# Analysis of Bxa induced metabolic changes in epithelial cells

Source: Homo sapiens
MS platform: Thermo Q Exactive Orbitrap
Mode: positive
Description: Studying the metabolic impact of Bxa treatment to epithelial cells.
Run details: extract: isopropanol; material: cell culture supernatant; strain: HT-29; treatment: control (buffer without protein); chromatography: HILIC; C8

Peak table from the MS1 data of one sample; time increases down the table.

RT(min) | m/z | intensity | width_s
1.69 | 393.116 | 5.7e4 | 3
1.69 | 149.060 | 5.5e4 | 4
1.69 | 280.176 | 5.0e4 | 4
1.69 | 338.218 | 4.8e4 | 4
1.69 | 448.255 | 4.3e4 | 8
1.69 | 376.197 | 3.5e4 | 8
1.69 | 353.123 | 3.1e4 | 3
1.69 | 285.206 | 2.8e4 | 7
1.69 | 339.179 | 2.4e4 | 3
1.69 | 284.295 | 2.3e4 | 3
1.69 | 434.275 | 2.3e4 | 11
1.69 | 263.149 | 2.0e4 | 6
1.69 | 418.244 | 5.2e4 | 5
1.69 | 369.183 | 4.3e4 | 3
1.69 | 434.239 | 3.8e4 | 8
1.69 | 622.614 | 3.1e4 | 3
1.69 | 332.207 | 3.0e4 | 15
1.69 | 360.238 | 3.0e4 | 9
1.69 | 324.202 | 2.9e4 | 4
1.69 | 404.265 | 2.7e4 | 7
1.69 | 300.181 | 2.4e4 | 7
1.69 | 529.205 | 2.3e4 | 4
1.69 | 227.091 | 2.2e4 | 4
1.69 | 450.234 | 2.2e4 | 9
1.69 | 452.250 | 2.1e4 | 12
1.69 | 327.217 | 2.1e4 | 8
1.70 | 98.984 | 1.6e5 | 3
1.70 | 265.104 | 1.0e5 | 3
1.70 | 155.047 | 6.5e4 | 3
1.70 | 380.228 | 6.3e4 | 6
1.70 | 306.191 | 6.1e4 | 4
1.70 | 312.230 | 4.2e4 | 3
1.70 | 157.086 | 3.8e4 | 12
1.70 | 299.185 | 3.0e4 | 5
1.70 | 488.271 | 2.8e4 | 4
1.70 | 288.217 | 2.5e4 | 4
1.70 | 431.228 | 2.3e4 | 4
1.70 | 525.197 | 2.2e4 | 3
1.70 | 286.201 | 2.1e4 | 8
1.70 | 402.249 | 2.0e4 | 10
1.70 | 344.243 | 2.0e4 | 7
1.70 | 371.199 | 2.0e4 | 2
1.70 | 288.181 | 7.3e4 | 4
1.70 | 560.234 | 6.3e4 | 3
1.70 | 258.170 | 6.0e4 | 3
1.70 | 271.190 | 4.6e4 | 4
1.70 | 111.080 | 4.3e4 | 11
1.70 | 301.165 | 3.4e4 | 8
1.70 | 156.138 | 3.1e4 | 3
1.70 | 304.212 | 2.7e4 | 5
1.70 | 325.274 | 2.5e4 | 3
1.70 | 243.159 | 2.2e4 | 5
1.70 | 330.228 | 2.2e4 | 7
1.70 | 258.207 | 2.1e4 | 6
1.70 | 297.206 | 2.0e4 | 7
1.71 | 318.191 | 1.7e5 | 4
1.71 | 274.084 | 1.1e5 | 3
1.71 | 113.060 | 8.6e4 | 8
1.71 | 195.138 | 4.7e4 | 6
1.71 | 213.149 | 4.6e4 | 5
1.71 | 396.223 | 4.0e4 | 6
1.71 | 420.260 | 3.9e4 | 9
1.71 | 241.143 | 3.6e4 | 7
1.71 | 374.218 | 3.5e4 | 7
1.71 | 223.169 | 3.5e4 | 5
1.71 | 302.160 | 3.3e4 | 6
1.71 | 230.175 | 3.3e4 | 4
1.71 | 256.154 | 3.2e4 | 4
1.71 | 334.223 | 2.6e4 | 6
1.71 | 316.212 | 2.6e4 | 7
1.71 | 315.134 | 2.6e4 | 4
1.71 | 406.208 | 2.5e4 | 9
1.71 | 419.189 | 2.4e4 | 4
1.71 | 388.233 | 2.3e4 | 6
1.71 | 269.138 | 2.3e4 | 13
1.71 | 358.223 | 2.1e4 | 9
1.71 | 298.238 | 2.0e4 | 3
1.71 | 159.080 | 2.0e4 | 2
1.72 | 257.057 | 1.1e5 | 3
1.72 | 414.234 | 6.3e4 | 3
1.72 | 304.176 | 4.9e4 | 9
1.72 | 622.344 | 4.2e4 | 4
1.72 | 390.213 | 3.9e4 | 9
1.72 | 290.196 | 3.6e4 | 6
1.72 | 404.228 | 3.4e4 | 7
1.72 | 360.202 | 3.4e4 | 8
1.72 | 565.190 | 2.7e4 | 3
1.72 | 330.191 | 2.6e4 | 8
1.72 | 237.149 | 2.3e4 | 11
1.72 | 302.115 | 2.2e4 | 2
1.72 | 127.075 | 3.9e4 | 3
1.72 | 426.234 | 3.3e4 | 4
1.72 | 316.176 | 2.8e4 | 10
1.72 | 420.223 | 2.7e4 | 8
1.72 | 344.207 | 2.2e4 | 7
1.72 | 350.218 | 2.2e4 | 8
1.72 | 390.249 | 2.0e4 | 8
1.72 | 277.101 | 2.0e4 | 3
1.72 | 295.191 | 2.0e4 | 12
1.73 | 115.075 | 1.4e5 | 3
1.73 | 262.165 | 6.9e4 | 3
1.73 | 340.197 | 5.7e4 | 3
1.73 | 99.044 | 5.6e4 | 10
1.73 | 413.230 | 5.1e4 | 3
1.73 | 267.123 | 5.0e4 | 3
1.73 | 538.520 | 4.6e4 | 2
1.73 | 332.171 | 4.6e4 | 6
1.73 | 331.175 | 3.6e4 | 4
1.73 | 276.144 | 3.5e4 | 4
1.73 | 438.270 | 3.1e4 | 4
1.73 | 264.144 | 3.0e4 | 3
1.73 | 346.186 | 2.7e4 | 9
1.73 | 362.181 | 2.4e4 | 8
1.73 | 319.284 | 2.4e4 | 3
1.73 | 394.208 | 2.2e4 | 8
1.73 | 476.286 | 2.1e4 | 11
1.73 | 281.175 | 2.0e4 | 10
1.73 | 306.155 | 1.9e4 | 3
1.73 | 244.154 | 6.2e4 | 3
1.73 | 455.226 | 3.1e4 | 6
1.73 | 171.102 | 3.1e4 | 16
1.73 | 99.080 | 2.4e4 | 6
1.73 | 309.205 | 2.3e4 | 7
1.74 | 359.207 | 6.8e4 | 6
1.74 | 341.196 | 6.3e4 | 3
1.74 | 352.197 | 6.2e4 | 4
1.74 | 444.309 | 5.2e4 | 2
1.74 | 345.152 | 4.9e4 | 3
1.74 | 239.164 | 3.7e4 | 10
1.74 | 320.171 | 3.4e4 | 7
1.74 | 522.291 | 2.8e4 | 7
1.74 | 179.107 | 2.6e4 | 17
1.74 | 283.191 | 2.5e4 | 9
1.74 | 289.274 | 2.4e4 | 3
1.74 | 397.184 | 2.2e4 | 7
1.74 | 299.149 | 2.2e4 | 5
1.74 | 299.162 | 2.1e4 | 2
1.74 | 394.244 | 2.0e4 | 8
1.74 | 274.165 | 1.2e5 | 4
1.74 | 366.373 | 1.1e5 | 2
1.74 | 395.233 | 6.7e4 | 4
1.74 | 421.233 | 6.1e4 | 2
1.74 | 364.233 | 4.4e4 | 5
1.74 | 293.096 | 3.6e4 | 3
1.74 | 357.153 | 3.0e4 | 3
1.74 | 137.096 | 2.8e4 | 16
1.74 | 364.197 | 2.8e4 | 9
1.74 | 271.115 | 2.4e4 | 3
1.74 | 255.123 | 2.3e4 | 5
1.74 | 339.142 | 2.1e4 | 5
1.75 | 232.133 | 5.9e4 | 4
1.75 | 272.222 | 4.1e4 | 4
1.75 | 246.170 | 3.4e4 | 3
1.75 | 381.189 | 3.0e4 | 5
1.75 | 477.231 | 2.1e4 | 5
1.76 | 254.212 | 9.0e4 | 3
1.76 | 340.358 | 8.0e4 | 2
1.76 | 163.075 | 4.8e4 | 3
1.76 | 403.200 | 2.3e4 | 1
1.76 | 441.210 | 2.1e4 | 6
1.76 | 381.218 | 1.3e5 | 4
1.76 | 218.118 | 9.1e4 | 4
1.76 | 261.110 | 8.7e4 | 3
1.76 | 239.128 | 5.4e4 | 11
1.76 | 464.250 | 5.3e4 | 5
1.76 | 256.227 | 4.8e4 | 3
1.76 | 272.149 | 4.7e4 | 4
1.76 | 321.315 | 3.9e4 | 2
1.76 | 181.122 | 3.3e4 | 14
1.76 | 275.258 | 3.2e4 | 2
1.76 | 415.212 | 2.7e4 | 3
1.77 | 392.228 | 1.5e5 | 6
1.77 | 431.385 | 1.4e5 | 3
1.77 | 163.148 | 9.6e4 | 3
1.77 | 375.202 | 7.1e4 | 4
1.77 | 209.177 | 7.0e4 | 3
1.77 | 723.661 | 6.8e4 | 2
1.77 | 211.169 | 6.8e4 | 3
1.77 | 227.164 | 6.2e4 | 3
1.77 | 376.233 | 5.7e4 | 9
1.77 | 193.159 | 5.7e4 | 3
1.77 | 181.159 | 5.4e4 | 3
1.77 | 628.184 | 5.3e4 | 3
1.77 | 368.316 | 4.3e4 | 3
1.77 | 367.202 | 4.1e4 | 3
1.77 | 149.132 | 3.4e4 | 3
1.77 | 109.101 | 3.0e4 | 10
1.77 | 405.055 | 2.3e4 | 3
1.77 | 450.270 | 1.2e5 | 3
1.77 | 336.327 | 1.2e5 | 4
1.77 | 771.646 | 6.4e4 | 2
1.77 | 95.085 | 4.5e4 | 4
1.77 | 370.296 | 4.0e4 | 2
1.77 | 242.175 | 3.5e4 | 3
1.77 | 175.148 | 3.5e4 | 3
1.77 | 250.178 | 3.5e4 | 3
1.77 | 192.151 | 3.5e4 | 3
1.77 | 419.228 | 3.3e4 | 2
1.77 | 224.165 | 2.9e4 | 3
1.77 | 170.154 | 2.8e4 | 3
